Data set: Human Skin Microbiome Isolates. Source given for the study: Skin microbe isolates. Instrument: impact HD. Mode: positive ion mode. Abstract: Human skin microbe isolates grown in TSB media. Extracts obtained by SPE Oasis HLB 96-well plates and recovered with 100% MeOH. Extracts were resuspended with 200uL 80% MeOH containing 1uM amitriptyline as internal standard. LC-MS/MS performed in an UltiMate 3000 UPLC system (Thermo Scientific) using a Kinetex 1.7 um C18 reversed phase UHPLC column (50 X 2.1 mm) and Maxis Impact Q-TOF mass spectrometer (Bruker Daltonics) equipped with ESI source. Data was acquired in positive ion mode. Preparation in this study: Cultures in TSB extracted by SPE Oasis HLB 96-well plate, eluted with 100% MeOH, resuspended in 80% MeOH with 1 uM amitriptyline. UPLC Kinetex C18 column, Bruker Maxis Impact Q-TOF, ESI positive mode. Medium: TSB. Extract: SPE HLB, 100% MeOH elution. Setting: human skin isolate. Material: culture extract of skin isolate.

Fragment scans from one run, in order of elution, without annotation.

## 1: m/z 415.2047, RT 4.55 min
91.020;54 107.053;114 119.055;1000 120.059;107 133.037;23 135.052;147

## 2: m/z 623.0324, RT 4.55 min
125.962;44 289.930;80 290.915;42 291.926;42 311.935;38 331.944;108 351.951;84 353.945;54 373.954;39 393.963;205 413.968;135 415.967;150 455.982;194 457.978;70 475.990;236 477.986;391 478.985;44 540.004;1000 541.006;108 558.014;312 623.031;904

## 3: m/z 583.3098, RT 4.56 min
70.026;32 116.040;154 119.056;30 183.126;46 211.123;75 229.137;26 326.196;65 437.188;1000 438.191;224 439.191;47 459.219;38 487.217;110 488.216;25 489.128;23 515.213;54

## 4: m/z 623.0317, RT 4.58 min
125.962;42 289.930;50 290.913;54 291.926;47 331.942;107 351.950;83 393.963;234 413.969;139 415.965;130 455.982;195 457.979;63 475.989;222 477.985;371 478.980;43 540.004;1000 541.008;68 558.015;315 623.032;954

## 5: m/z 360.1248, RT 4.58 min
140.022;37 167.036;513 168.040;77 169.051;42 185.048;1000 186.051;115 195.035;60 213.046;234 214.049;39 223.055;30 296.105;82 314.116;391 315.119;98 360.123;38

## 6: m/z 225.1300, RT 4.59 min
68.960;47 98.944;51 112.995;61 119.055;69 123.088;55 126.002;178 127.010;39 130.972;86 134.967;49 148.984;69 167.003;63 179.039;49 181.052;48 181.070;54 208.989;41 225.130;1000

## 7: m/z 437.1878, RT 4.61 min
375.188;34 397.173;1000 398.176;210 399.175;28 415.183;224 416.187;44 435.263;27 437.187;748

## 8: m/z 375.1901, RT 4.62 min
126.991;26 138.993;25 154.991;57 179.029;81 194.054;22 195.062;43 211.059;191 212.063;30 287.096;37 302.120;68 315.129;21 319.125;118 320.128;23 343.162;641 344.165;160 345.164;37 358.186;968 359.190;282 360.187;60 375.190;1000

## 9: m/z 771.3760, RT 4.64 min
397.173;1000 398.177;249 399.177;72 415.183;198 416.186;71

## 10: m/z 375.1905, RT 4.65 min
126.993;35 130.974;36 138.995;27 148.987;32 149.068;20 154.992;34 179.030;84 194.054;25 195.062;48 211.059;176 287.098;51 302.120;69 315.130;28 319.124;93 320.128;23 343.162;771 344.166;199 345.159;36 358.187;1000 359.190;277 360.188;73 375.190;815

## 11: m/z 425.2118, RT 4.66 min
98.940;31 112.960;48 130.974;208 148.986;171 166.999;88 167.036;204 168.037;31 185.049;407 186.050;45 195.035;78 212.062;138 213.046;359 214.051;54 248.102;89 262.118;65 263.122;30 266.113;708 267.116;242 280.131;1000 281.133;157 308.126;41 413.968;28

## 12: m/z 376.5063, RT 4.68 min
109.070;147 120.049;148 121.071;124 130.972;729 141.073;80 148.985;332 166.954;206 166.999;236 193.051;90 205.024;110 211.060;233 211.123;170 223.031;622 257.104;82 302.118;162 315.136;86 319.124;315 343.164;548 357.270;117 358.187;1000 359.186;146 360.187;93

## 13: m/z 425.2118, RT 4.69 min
100.960;32 112.959;39 130.973;298 148.986;173 166.998;68 167.036;150 185.048;348 186.053;24 195.035;82 212.062;144 213.046;292 214.052;41 248.102;108 262.119;56 266.114;592 267.117;127 280.130;1000 281.135;185 294.111;27 308.123;35 393.962;25 415.968;32

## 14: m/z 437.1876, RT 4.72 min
105.035;47 119.057;66 126.023;48 129.073;47 130.973;51 171.040;43 177.138;54 183.125;100 191.009;58 211.122;72 229.138;74 242.998;47 246.965;49 266.234;60 303.102;117 304.108;55 312.240;112 397.170;132 435.267;61 437.188;1000

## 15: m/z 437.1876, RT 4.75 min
70.025;102 84.043;40 105.038;53 110.040;78 116.041;86 130.974;43 148.985;51 183.126;45 211.124;48 217.102;44 228.957;47 229.135;81 266.230;42 303.107;100 304.120;44 312.242;130 413.122;41 435.259;97 437.188;1000

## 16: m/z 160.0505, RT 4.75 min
82.944;49 91.020;51 92.985;233 102.992;37 105.036;38 111.997;84 115.022;256 117.027;166 118.036;67 120.026;41 130.036;1000 130.970;49 131.042;97 132.053;264 142.037;64 143.044;234 148.985;91 158.036;48 160.050;407

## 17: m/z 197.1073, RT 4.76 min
70.026;388 72.042;219 77.000;108 91.019;152 98.026;815 100.043;152 105.003;404 119.019;147 121.046;55 124.082;479 125.043;78 125.084;78 126.048;56 127.054;54 137.044;83 141.113;90 144.112;61 153.039;156 154.048;1000 155.053;68 169.109;345 197.107;585

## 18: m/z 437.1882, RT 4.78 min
70.026;73 105.037;57 110.041;60 130.972;55 148.986;103 166.999;91 183.123;70 190.945;61 245.095;67 246.970;65 273.089;58 280.130;157 281.138;60 435.188;55 435.269;77 437.189;1000

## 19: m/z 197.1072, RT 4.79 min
70.026;477 72.043;120 77.002;99 91.019;148 95.052;41 98.027;386 100.042;106 105.002;137 111.997;86 119.019;163 124.083;514 126.048;161 137.044;46 141.111;96 148.986;38 152.079;42 153.042;130 154.047;1000 155.049;84 169.109;215 180.077;62 197.108;469

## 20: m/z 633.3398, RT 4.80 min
116.041;30 183.126;112 185.048;42 211.125;73 213.045;46 229.137;74 280.130;1000 281.133;163 282.137;28 308.126;568 309.131;90 326.194;112 405.184;21

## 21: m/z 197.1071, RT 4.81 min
70.027;486 72.042;145 91.021;43 98.026;508 99.031;38 100.043;127 105.000;83 109.046;47 119.016;34 124.082;368 137.040;94 141.111;137 153.041;155 154.047;1000 155.054;75 169.108;235 195.089;42 197.107;397

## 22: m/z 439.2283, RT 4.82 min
167.036;81 185.048;194 186.050;42 195.035;41 212.062;131 213.047;172 214.050;41 262.119;63 280.129;1000 281.133;215 282.138;30 308.127;31 437.189;92

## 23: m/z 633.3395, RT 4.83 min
116.039;28 183.126;83 195.092;48 211.124;105 217.101;34 229.136;131 244.106;24 280.130;1000 281.132;137 282.141;23 308.126;655 309.130;111 314.161;46 326.197;115 341.170;24

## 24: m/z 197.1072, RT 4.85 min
70.026;402 72.042;130 83.010;39 95.016;49 96.011;37 98.027;538 99.057;39 100.041;85 105.001;53 111.995;94 124.082;519 125.086;41 126.049;78 141.110;166 152.080;36 153.041;203 154.047;1000 155.052;119 169.110;344 170.112;42 180.078;56 197.107;422

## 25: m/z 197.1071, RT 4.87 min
70.027;529 72.042;233 95.039;36 98.027;395 100.042;45 105.002;35 124.082;350 124.988;32 130.975;48 137.045;35 141.110;140 148.983;32 152.077;44 153.040;120 154.047;1000 155.052;78 169.109;317 170.114;29 180.076;68 195.090;45 197.106;340

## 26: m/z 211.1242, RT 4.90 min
70.027;746 71.029;89 72.006;86 86.061;329 98.026;797 111.996;165 113.041;82 114.060;424 127.056;112 130.973;176 138.099;706 139.100;68 150.038;71 153.039;168 154.048;1000 155.128;90 166.097;134 167.034;100 169.053;66 183.126;380 194.095;162 211.124;732

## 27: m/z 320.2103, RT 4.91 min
95.051;21 103.021;67 107.017;21 120.050;1000 121.054;107 130.973;24 148.987;26 149.032;41 166.061;158

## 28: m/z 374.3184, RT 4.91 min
130.972;239 132.076;36 132.977;56 148.987;218 166.999;81 174.106;42 223.029;143 230.088;58 255.216;1000 256.218;209 318.229;50 343.160;59 358.189;39 374.320;63

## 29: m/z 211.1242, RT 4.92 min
70.026;786 72.007;89 72.040;51 84.046;53 86.061;224 92.985;71 98.026;328 109.046;61 111.997;64 114.059;230 122.053;83 125.044;54 127.058;105 138.101;420 153.038;119 154.047;1000 155.053;77 155.125;87 183.125;167 187.103;52 194.094;96 211.124;375

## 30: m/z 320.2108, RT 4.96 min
91.020;32 95.053;31 98.941;24 103.021;85 107.018;32 107.054;30 120.050;1000 121.052;117 130.973;66 131.020;46 148.987;62 166.061;248 224.015;26 302.070;31

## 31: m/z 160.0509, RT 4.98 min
71.913;46 82.944;82 83.979;139 92.986;278 103.024;51 105.037;36 111.997;37 112.960;60 115.023;175 117.028;191 120.025;36 130.036;1000 130.971;57 131.042;124 132.052;142 142.039;45 143.045;231 144.032;33 148.984;34 158.034;45 160.051;291

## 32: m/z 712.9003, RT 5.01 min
86.061;649 129.074;368 159.069;209 176.014;263 187.120;138 199.161;256 201.103;634 203.064;138 226.100;149 229.099;220 231.062;1000 247.060;214 258.092;175 275.191;123 276.156;129 284.144;222 286.124;226 300.148;119 302.103;386 318.099;150 399.126;256 417.137;428

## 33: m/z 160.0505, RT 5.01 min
76.999;38 82.943;35 83.980;54 92.986;69 112.959;49 115.025;78 117.027;156 118.034;35 120.024;40 130.036;1000 131.043;67 132.052;349 143.046;310 160.051;353

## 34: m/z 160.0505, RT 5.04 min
82.944;52 83.980;95 92.986;166 105.036;81 111.996;52 115.023;303 117.028;220 120.027;83 130.036;1000 131.040;159 132.052;169 142.037;49 143.046;324 158.035;80 160.050;496

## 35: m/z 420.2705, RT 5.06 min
98.943;162 106.984;90 112.959;184 119.981;151 130.972;1000 133.004;115 148.987;801 166.999;465 174.034;82 179.015;897 180.015;159 196.040;134 205.020;96 211.125;212 242.231;121 266.233;114 269.925;106 294.056;86 299.243;125 309.944;95 312.239;219 393.962;113

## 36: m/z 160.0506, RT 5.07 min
82.945;65 92.986;196 111.997;80 112.961;52 115.024;305 116.021;56 117.027;146 118.034;44 130.036;1000 131.040;64 132.052;305 141.029;44 142.038;93 143.046;386 158.035;139 160.050;378

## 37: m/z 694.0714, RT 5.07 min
120.050;391 129.075;98 204.113;75 275.057;155 283.250;1000 284.253;166 305.169;127 342.192;113 394.139;97 422.130;220 476.232;295 477.234;148 482.307;79 494.243;198 535.217;83 600.219;441 601.220;169 618.228;220 619.224;113 620.236;74 622.358;84 692.263;216

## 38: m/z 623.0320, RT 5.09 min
125.962;47 269.922;48 287.934;45 289.930;76 290.914;47 331.943;140 333.940;46 351.951;103 353.946;52 373.956;52 393.963;270 395.959;51 413.970;160 415.966;129 455.983;209 457.978;71 475.989;228 477.985;386 540.003;1000 541.005;94 558.015;353 623.032;834

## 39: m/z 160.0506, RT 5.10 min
92.985;160 103.020;76 115.024;247 117.025;156 120.025;64 130.035;1000 130.972;110 131.042;101 132.051;134 140.024;54 142.038;107 143.045;266 144.050;47 158.033;55 160.050;333

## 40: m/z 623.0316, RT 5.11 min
125.962;39 269.921;46 287.934;40 289.930;64 290.914;48 329.945;43 331.943;138 351.951;100 353.946;46 391.968;41 393.963;233 395.958;40 413.970;145 415.966;140 455.983;204 457.977;64 475.988;222 477.985;383 540.004;1000 541.007;92 558.015;350 623.032;803

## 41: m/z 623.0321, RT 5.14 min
125.962;45 269.921;40 287.933;39 289.929;65 290.914;44 291.926;43 311.934;41 331.942;132 333.939;42 351.951;92 353.945;44 393.963;225 413.970;133 415.966;123 455.982;199 457.979;60 475.988;231 477.985;408 540.004;1000 541.005;91 558.014;313 623.031;789

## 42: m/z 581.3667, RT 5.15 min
102.059;20 148.985;15 187.045;17 217.110;20 283.251;122 284.252;47 504.292;66 505.295;31 558.015;16 581.365;1000

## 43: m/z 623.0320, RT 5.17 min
269.921;46 289.929;95 290.915;41 291.925;44 329.946;43 331.943;155 333.940;55 351.950;103 353.946;63 373.955;48 393.962;273 413.971;163 415.966;152 455.982;192 457.977;73 475.989;244 477.984;406 478.977;45 540.004;1000 541.007;103 558.014;345 623.031;827

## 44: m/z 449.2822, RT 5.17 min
130.973;70 148.990;37 171.039;162 187.004;41 205.016;40 223.022;41 447.300;41 449.281;1000

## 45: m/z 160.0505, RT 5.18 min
82.944;58 92.986;122 100.957;35 105.034;38 112.959;56 115.023;152 117.025;130 120.027;72 130.036;1000 131.039;104 132.053;303 142.036;43 143.045;237 148.985;38 158.036;34 160.050;265

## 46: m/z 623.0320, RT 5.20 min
125.963;52 269.923;43 287.935;50 289.929;85 290.914;50 291.925;44 329.947;51 331.943;134 351.949;113 373.957;51 393.963;256 395.960;44 413.970;170 415.966;143 455.983;204 457.977;64 475.990;264 477.985;365 540.004;1000 541.007;99 558.015;328 623.032;870

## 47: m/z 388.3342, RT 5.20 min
70.026;55 85.066;21 88.039;50 95.051;21 114.060;78 132.073;792 133.076;62 148.990;26 150.086;127 166.999;27 255.214;29 283.248;1000 284.252;284 285.254;34 388.333;178

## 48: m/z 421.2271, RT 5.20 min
98.944;85 100.957;96 112.959;79 125.964;85 130.972;1000 134.966;78 146.955;230 148.986;467 166.999;306 203.022;107 211.128;81 221.038;341 245.919;80 269.923;85 290.916;142 321.130;595 322.134;83 393.963;99 415.962;94 419.176;472 419.233;131 421.225;919

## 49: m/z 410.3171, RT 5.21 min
70.027;50 112.081;63 114.060;60 130.974;54 132.073;729 133.079;73 153.076;254 215.120;252 298.158;87 410.317;1000

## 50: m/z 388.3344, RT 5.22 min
70.026;31 88.040;90 114.059;86 130.973;29 132.073;750 133.077;92 148.987;36 150.089;48 166.999;25 176.987;22 283.250;1000 284.253;147 388.336;111

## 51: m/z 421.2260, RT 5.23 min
82.944;88 112.959;281 113.963;74 118.971;134 120.052;93 129.072;77 130.973;1000 146.953;252 148.987;753 155.061;77 167.000;217 175.003;99 221.036;186 321.133;308 337.214;107 351.951;135 393.963;80 415.964;110 419.175;638 421.221;290

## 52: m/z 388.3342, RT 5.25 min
70.027;64 88.042;78 114.059;57 115.065;46 132.073;760 133.077;95 148.988;57 150.088;52 225.024;49 283.249;1000 284.255;236 285.258;57 388.335;135

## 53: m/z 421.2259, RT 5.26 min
98.943;130 110.039;185 112.959;123 130.972;1000 146.957;331 148.986;885 167.000;403 211.125;167 221.035;135 247.914;122 310.981;112 321.131;313 322.138;157 329.950;123 362.257;427 419.274;117 421.224;354

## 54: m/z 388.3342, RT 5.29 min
88.040;49 114.060;93 130.973;92 132.072;608 133.074;55 135.018;47 148.986;49 149.020;78 150.087;85 167.033;48 207.013;47 223.045;143 225.022;178 226.024;62 227.013;47 283.249;1000 284.254;242 299.047;115 388.334;138

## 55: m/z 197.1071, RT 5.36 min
70.026;437 72.042;120 91.019;37 98.027;501 100.043;139 108.037;48 110.029;37 111.995;92 124.081;404 125.086;47 126.011;43 136.072;46 137.042;109 141.110;87 148.986;54 152.081;43 153.041;175 154.047;1000 155.053;41 169.110;212 180.077;52 197.107;391

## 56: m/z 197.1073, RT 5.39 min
70.026;499 71.029;40 72.042;245 98.027;637 100.043;99 124.083;372 125.040;62 126.048;51 135.063;49 137.044;110 141.111;110 148.987;49 152.079;73 153.039;171 154.047;1000 155.050;59 169.109;304 180.083;48 197.107;282

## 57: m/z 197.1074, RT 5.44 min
70.027;466 72.043;169 98.027;830 99.029;49 100.042;130 111.994;54 124.083;499 125.085;58 136.083;44 137.044;159 141.112;238 149.080;47 153.041;272 154.048;1000 155.046;53 156.053;58 169.109;364 180.082;52 197.108;470

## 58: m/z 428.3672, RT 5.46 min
84.046;40 121.069;38 135.088;34 166.959;25 215.119;55 309.267;1000 310.269;358 311.278;80 428.366;108

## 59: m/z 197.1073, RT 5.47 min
70.026;408 72.042;191 98.027;804 100.042;98 110.029;44 124.082;345 125.042;46 141.110;117 152.080;89 153.044;72 154.047;1000 155.046;59 169.110;236 195.094;49 197.107;400

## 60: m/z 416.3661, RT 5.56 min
95.052;26 207.055;21 283.249;830 284.252;232 285.252;41 297.265;1000 298.269;261 299.270;30 416.368;118

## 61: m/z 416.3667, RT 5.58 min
119.057;49 283.250;1000 284.252;199 297.265;612 298.267;156 416.369;114

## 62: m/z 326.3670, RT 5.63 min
76.968;7 85.065;9 130.970;7 184.183;20 186.199;260 187.202;40 326.367;1000

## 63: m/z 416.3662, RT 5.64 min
70.026;22 88.041;36 114.060;75 132.073;718 133.076;65 150.086;47 283.250;102 297.268;32 311.282;1000 312.285;317 313.290;22 416.366;240
